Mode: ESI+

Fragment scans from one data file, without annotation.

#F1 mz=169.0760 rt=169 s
169.076 [100]
109.065 [25]
123.080 [15]
81.070 [14]
43.018 [9]

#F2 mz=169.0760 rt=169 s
169.075 [100]
109.065 [72]
81.070 [38]
123.080 [35]
43.018 [24]

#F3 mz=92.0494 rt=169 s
92.049 [100]

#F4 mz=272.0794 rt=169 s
272.079 [100]
254.069 [32]
236.058 [12]
226.074 [9]
208.063 [4]

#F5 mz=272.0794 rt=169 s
272.079 [100]
254.069 [30]
236.058 [14]
58.065 [8]
226.073 [7]

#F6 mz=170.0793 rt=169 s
170.080 [100]

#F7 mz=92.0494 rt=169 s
65.039 [100]
92.049 [91]

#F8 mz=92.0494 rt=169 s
65.039 [100]
92.049 [92]

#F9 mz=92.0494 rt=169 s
92.049 [100]
65.039 [40]

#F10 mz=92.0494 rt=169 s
92.049 [100]
65.039 [35]

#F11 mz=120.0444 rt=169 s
120.044 [100]
92.049 [15]

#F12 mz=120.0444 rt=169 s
120.044 [100]
92.049 [16]
